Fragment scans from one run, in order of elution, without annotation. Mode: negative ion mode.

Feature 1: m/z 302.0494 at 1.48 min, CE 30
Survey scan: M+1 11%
69.9693 [5]
78.9573 [7]
92.9267 [4]
115.0026 [14]
133.0134 [100]

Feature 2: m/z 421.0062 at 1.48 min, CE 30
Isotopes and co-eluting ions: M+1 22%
78.9574 [36]
92.9267 [7]
94.9236 [5]
96.9680 [20]
133.0134 [10]
136.8348 [5]
211.0021 [12]
323.0299 [100]
345.7001 [4]

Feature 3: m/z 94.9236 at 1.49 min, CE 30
54.1522 [1]
63.4005 [1]
72.0578 [3]
94.9236 [100]

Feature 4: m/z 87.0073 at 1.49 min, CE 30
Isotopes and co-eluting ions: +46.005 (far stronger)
54.1182 [10]
56.4620 [11]
71.1806 [21]
79.0253 [11]
87.0073 [100]

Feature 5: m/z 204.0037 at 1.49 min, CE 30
74.0234 [6]
116.0342 [20]
146.0443 [100]

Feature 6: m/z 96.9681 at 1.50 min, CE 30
78.9574 [100]

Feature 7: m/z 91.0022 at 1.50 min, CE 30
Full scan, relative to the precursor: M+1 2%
69.0138 [53]
72.0161 [94]
72.9916 [100]
79.2972 [51]

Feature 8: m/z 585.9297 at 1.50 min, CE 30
78.9574 [18]
134.0466 [13]
158.9247 [4]
211.0021 [10]
294.9385 [7]
312.9476 [7]
323.0297 [7]
328.0438 [6]
346.0546 [17]
414.8951 [18]
424.9754 [6]
429.9958 [100]
430.9970 [6]
448.0061 [11]
531.9449 [13]
549.9517 [16]

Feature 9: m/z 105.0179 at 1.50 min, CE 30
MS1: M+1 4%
59.0125 [15]
72.9916 [50]
74.0233 [6]
75.0074 [12]
105.0179 [100]

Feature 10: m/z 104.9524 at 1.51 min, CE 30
56.9867 [8]
59.0125 [39]
72.9917 [100]
75.0074 [30]

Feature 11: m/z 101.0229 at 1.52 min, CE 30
59.0125 [100]
65.6310 [78]
69.6137 [76]
70.7395 [86]
84.2328 [85]
96.7351 [86]

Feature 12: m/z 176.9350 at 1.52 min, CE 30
78.9574 [100]
101.0036 [15]
133.0308 [4]
146.0258 [6]
158.9247 [38]
176.9346 [53]

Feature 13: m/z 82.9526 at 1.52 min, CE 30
66.9580 [5]
82.9526 [100]

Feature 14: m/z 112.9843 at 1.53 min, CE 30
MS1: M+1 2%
68.9943 [100]
112.9848 [5]

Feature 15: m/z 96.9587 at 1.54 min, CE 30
78.9574 [100]
96.9584 [28]

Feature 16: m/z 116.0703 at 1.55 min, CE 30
73.0281 [49]
74.0233 [17]
85.0162 [11]
98.0229 [10]
99.9243 [11]
116.0709 [100]

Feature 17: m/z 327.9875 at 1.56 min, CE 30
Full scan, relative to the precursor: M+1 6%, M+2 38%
68.9943 [46]
92.9267 [20]
94.9236 [7]
112.9837 [100]
134.0452 [5]
181.0593 [7]
207.0374 [7]
234.8690 [7]
238.0805 [13]
250.0797 [7]
294.0712 [11]

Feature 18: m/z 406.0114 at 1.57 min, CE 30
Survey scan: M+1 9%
78.9574 [55]
96.9683 [17]
134.0465 [6]
211.0019 [6]
346.0541 [100]
347.0576 [28]
348.0598 [6]

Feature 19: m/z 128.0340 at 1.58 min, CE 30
62.4194 [21]
63.9877 [20]
66.0898 [23]
67.1064 [24]
71.8616 [40]
73.7679 [21]
90.2093 [24]
97.4994 [22]
122.3099 [25]
128.0344 [100]

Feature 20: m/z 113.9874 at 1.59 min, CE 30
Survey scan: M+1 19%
68.9942 [100]

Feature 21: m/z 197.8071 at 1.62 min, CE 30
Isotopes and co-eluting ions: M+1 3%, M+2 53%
78.9574 [53]
151.0597 [5]
160.8403 [27]
162.8379 [77]
197.8081 [100]

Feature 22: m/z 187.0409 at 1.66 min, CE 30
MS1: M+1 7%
71.0122 [1]
96.9683 [2]
114.0229 [2]
115.0190 [15]
187.0407 [100]

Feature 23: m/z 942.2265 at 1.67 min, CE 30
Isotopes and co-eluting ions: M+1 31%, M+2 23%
306.0787 [7]
328.0606 [100]
329.0602 [8]

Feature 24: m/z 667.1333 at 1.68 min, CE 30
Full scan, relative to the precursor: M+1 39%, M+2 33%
221.0545 [41]
230.9519 [35]
236.1719 [4]
237.0487 [13]
262.9421 [19]
276.0593 [10]
285.0160 [100]
286.0182 [5]
294.0712 [69]
295.0733 [5]
296.0855 [8]
328.0551 [10]
358.9902 [5]
360.0506 [96]
361.0506 [9]

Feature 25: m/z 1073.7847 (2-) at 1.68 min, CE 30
254.0773 [8]
272.0874 [14]
288.0657 [5]
306.0785 [100]
307.0813 [8]

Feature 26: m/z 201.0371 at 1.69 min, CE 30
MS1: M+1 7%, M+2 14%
89.0233 [100]

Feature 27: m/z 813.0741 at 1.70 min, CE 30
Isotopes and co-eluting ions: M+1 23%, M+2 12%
78.9574 [6]
158.9247 [100]
176.9346 [21]
238.8907 [7]
272.9579 [9]
408.0149 [52]
426.0231 [15]
487.9761 [5]
505.9944 [45]

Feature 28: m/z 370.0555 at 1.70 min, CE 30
79.9557 [100]
80.9640 [26]
96.9683 [11]
143.0445 [11]
164.0011 [17]
223.1203 [8]
226.0830 [20]
279.0284 [10]
308.0537 [33]

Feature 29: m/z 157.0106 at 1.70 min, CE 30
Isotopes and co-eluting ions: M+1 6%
89.0233 [100]

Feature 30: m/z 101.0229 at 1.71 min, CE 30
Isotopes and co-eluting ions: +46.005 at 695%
54.4361 [99]
62.1727 [95]
71.3958 [100]
74.2013 [90]
77.6288 [92]

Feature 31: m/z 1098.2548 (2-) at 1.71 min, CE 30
160.0058 [4]
179.0449 [5]
210.0865 [5]
254.0774 [10]
272.0868 [15]
288.0663 [5]
306.0783 [63]
307.0812 [8]
328.0495 [6]
540.0540 [100]
541.0552 [14]

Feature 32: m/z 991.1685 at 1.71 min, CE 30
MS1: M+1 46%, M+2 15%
78.9571 [12]
128.0341 [10]
134.0467 [4]
143.0442 [14]
158.9247 [5]
160.0054 [9]
210.0893 [5]
254.0772 [14]
272.0866 [18]
272.9579 [16]
288.0663 [6]
306.0782 [40]
312.9522 [28]
328.0480 [31]
346.0535 [14]
368.0413 [4]
408.0156 [16]
426.0255 [15]
429.9951 [26]
448.0064 [100]
449.0073 [6]
490.0171 [24]
540.0526 [51]
541.0554 [6]
562.0314 [14]

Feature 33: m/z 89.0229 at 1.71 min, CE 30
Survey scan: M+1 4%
66.9357 [1]
71.0123 [4]
75.0962 [1]
78.9334 [1]
87.0075 [3]
89.0233 [100]

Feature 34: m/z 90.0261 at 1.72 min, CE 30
71.0123 [38]
87.0074 [31]
90.0259 [100]

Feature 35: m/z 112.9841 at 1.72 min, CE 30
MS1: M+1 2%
68.9942 [100]

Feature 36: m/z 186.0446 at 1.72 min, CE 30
71.0123 [3]
89.0232 [3]
96.9683 [10]
114.0228 [14]
115.0190 [37]
186.0450 [100]

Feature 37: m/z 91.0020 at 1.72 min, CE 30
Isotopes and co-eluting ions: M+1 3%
72.0161 [84]
83.8841 [72]
88.0106 [100]

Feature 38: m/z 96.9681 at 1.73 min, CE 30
78.9574 [100]

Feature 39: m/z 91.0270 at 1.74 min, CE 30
72.0155 [8]
72.9916 [4]
88.0106 [5]
91.0267 [100]

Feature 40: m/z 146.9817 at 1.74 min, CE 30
57.0333 [5]
85.0281 [22]
89.0230 [33]
101.0228 [15]
103.0384 [20]
129.0182 [100]
130.0209 [5]

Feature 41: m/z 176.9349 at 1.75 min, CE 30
78.9574 [100]
101.0035 [14]
146.0260 [6]
158.9247 [39]
176.9346 [50]

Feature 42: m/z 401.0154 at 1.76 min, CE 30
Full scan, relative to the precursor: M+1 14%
78.9574 [88]
96.9684 [20]
125.0348 [7]
158.9247 [100]
176.9951 [13]
256.9638 [33]
274.9753 [37]
383.0091 [26]
401.0172 [29]

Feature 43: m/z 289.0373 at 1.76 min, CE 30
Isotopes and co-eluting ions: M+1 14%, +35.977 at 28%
74.0234 [5]
78.9573 [6]
96.9682 [9]
111.0073 [100]
160.0059 [8]
173.0072 [7]
179.0448 [5]
191.0191 [6]
289.0376 [24]

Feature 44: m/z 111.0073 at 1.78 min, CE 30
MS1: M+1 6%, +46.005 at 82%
53.2744 [5]
59.7293 [5]
62.9802 [5]
67.0174 [70]
70.8383 [10]
111.0074 [100]

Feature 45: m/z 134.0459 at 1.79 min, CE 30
56.4230 [4]
69.7384 [5]
70.2706 [14]
75.0074 [12]
93.7641 [5]
107.0350 [14]
134.0467 [100]

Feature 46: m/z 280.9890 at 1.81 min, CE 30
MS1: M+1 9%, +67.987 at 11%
87.0074 [100]
99.0041 [5]
103.9190 [5]
122.8932 [17]
127.0005 [10]
148.9823 [6]
150.9999 [17]
152.9798 [6]
169.0117 [24]
176.9032 [56]
190.9940 [12]
192.9721 [5]
194.9886 [34]
209.0047 [5]
213.0020 [42]
234.9818 [22]
280.9882 [5]

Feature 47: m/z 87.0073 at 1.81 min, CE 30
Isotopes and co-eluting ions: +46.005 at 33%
72.4680 [22]
80.6209 [13]
87.0075 [100]

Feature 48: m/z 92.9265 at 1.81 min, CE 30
58.9596 [5]
68.0016 [5]
78.9208 [6]
92.9267 [100]

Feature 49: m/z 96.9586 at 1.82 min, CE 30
78.9574 [100]
96.9584 [31]

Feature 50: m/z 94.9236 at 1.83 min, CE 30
50.4713 [7]
66.4532 [7]
71.8061 [15]
72.0950 [7]
94.9235 [100]

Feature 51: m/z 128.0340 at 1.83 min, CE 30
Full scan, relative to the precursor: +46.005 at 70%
85.0281 [54]
98.3848 [29]
114.6583 [31]
123.0303 [33]
128.0344 [100]

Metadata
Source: Homo sapiens
Acquired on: Agilent 6545 QTOF
Preparation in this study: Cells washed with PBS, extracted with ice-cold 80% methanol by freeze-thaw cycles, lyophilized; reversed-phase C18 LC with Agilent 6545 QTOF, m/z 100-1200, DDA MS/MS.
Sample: strain: MDA-MB-231; genotype: control (empty vector); material: breast cancer cells; extract: 80% methanol; chromatography: Reversed phase; Agilent InfityLab Poroshell 120 SB-C18 (100 x 2.1mm, 2.7um)
Project: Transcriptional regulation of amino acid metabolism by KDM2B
